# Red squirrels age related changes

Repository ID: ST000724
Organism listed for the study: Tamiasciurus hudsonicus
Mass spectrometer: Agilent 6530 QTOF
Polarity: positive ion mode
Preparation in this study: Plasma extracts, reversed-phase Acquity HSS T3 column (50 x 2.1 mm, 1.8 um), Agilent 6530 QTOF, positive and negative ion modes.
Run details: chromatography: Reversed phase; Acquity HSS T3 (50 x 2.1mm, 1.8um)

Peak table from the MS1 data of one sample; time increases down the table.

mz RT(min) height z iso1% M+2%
557.575 23.54 3.9e3 1 36 -
145.960 23.55 2.1e4 - - -
830.797 23.55 6.9e3 - - -
101.961 23.55 6.9e3 - - -
956.042 23.55 6.2e3 1 68 -
169.996 23.55 6.0e3 - - -
897.013 23.55 5.8e3 - - -
917.979 23.55 5.5e3 1 71 -
932.030 23.55 4.3e3 1 64 -
895.993 23.55 4.2e3 - - -
919.991 23.55 4.0e3 1 62 -
910.029 23.55 3.9e3 - - -
677.651 23.55 3.8e3 1 58 -
876.978 23.55 3.2e3 - - -
513.529 23.55 3.1e3 - - -
186.997 23.55 1.9e4 1 12 15
99.965 23.55 1.8e4 - - -
818.812 23.55 1.5e4 1 54 -
141.964 23.55 1.3e4 - - -
840.803 23.55 1.1e4 1 53 -
906.007 23.55 1.0e4 1 61 -
875.026 23.55 8.0e3 - - -
807.790 23.55 7.2e3 - - -
853.957 23.55 5.5e3 1 54 -
167.021 23.55 4.8e3 - - -
930.019 23.55 3.4e3 1 62 -
143.033 23.55 3.1e3 - - -
875.999 23.56 6.4e3 - - -
159.991 23.56 6.2e3 - - -
891.958 23.56 5.7e3 1 68 -
568.564 23.56 5.2e3 - - -
138.976 23.56 4.0e3 - - -
126.987 23.56 3.8e3 - - -
935.040 23.56 3.7e3 - - -
469.483 23.56 3.4e3 - - -
854.946 23.56 3.1e3 - - -
687.722 23.57 9.2e3 1 53 21
566.589 23.57 8.4e3 1 47 -
898.014 23.57 3.9e3 - - -
98.957 23.57 3.4e3 - - -
569.565 23.57 3.4e3 1 34 -
717.742 23.58 9.2e3 - - -
856.817 23.58 4.0e3 1 54 -
176.966 23.58 4.0e3 - - -
739.730 23.58 3.4e3 1 43 -
186.004 23.58 3.3e3 - - -
709.710 23.58 3.3e3 1 49 -
921.765 23.59 5.3e3 1 72 -
907.774 23.59 4.5e3 - - -
805.797 23.60 7.4e3 - - -
897.769 23.60 6.6e3 1 68 30
834.817 23.60 6.5e3 1 52 -
142.996 23.60 6.3e3 - - -
421.856 23.60 5.8e3 - - -
882.791 23.60 5.1e3 1 65 52
506.476 23.60 3.9e3 - - -
904.776 23.60 3.5e3 1 65 -
155.011 23.60 3.3e3 - - -
892.814 23.60 3.3e3 - - -
419.843 23.60 3.1e3 2 53 -
173.974 23.60 7.7e3 - - -
174.971 23.60 7.2e3 - - -
679.664 23.60 5.7e3 1 40 -
461.460 23.60 4.6e3 - - -
617.631 23.60 4.1e3 - - -
506.481 23.60 3.7e3 - - -
147.959 23.60 3.2e3 - - -
445.462 23.61 1.6e4 1 32 10
141.000 23.61 1.6e4 - - -
810.820 23.61 1.4e4 1 53 -
723.696 23.61 5.2e3 1 57 -
934.036 23.61 5.1e3 - - -
725.736 23.61 3.6e3 - - -
592.615 23.62 1.4e4 1 45 -
873.006 23.62 6.8e3 1 68 -
922.269 23.62 5.9e3 - - -
936.008 23.62 3.6e3 - - -
851.836 23.63 1.7e4 - - -
833.815 23.63 8.4e3 - - -
614.604 23.63 4.9e3 - - -
133.933 23.63 3.9e3 - - -
843.832 23.63 3.8e3 - - -
770.039 23.65 3.1e3 - - -
770.487 23.66 1.3e4 - - -
386.750 23.66 1.3e4 2 47 -
366.236 23.66 9.5e3 2 43 -
694.516 23.66 9.4e3 2 106 -
771.479 23.66 7.4e3 - - -
387.748 23.66 7.2e3 2 51 -
759.503 23.66 5.4e3 1 67 -
367.235 23.66 4.9e3 - - -
700.525 23.66 4.4e3 1 27 -
704.501 23.66 3.4e3 2 53 -
383.247 23.66 3.4e3 - - -
777.484 23.66 3.1e3 - - -
765.513 23.67 5.0e3 - - -
703.500 23.67 4.5e3 - - -
766.534 23.67 3.8e3 - - -
365.237 23.67 3.2e3 - - -
832.584 23.68 1.3e4 1 51 -
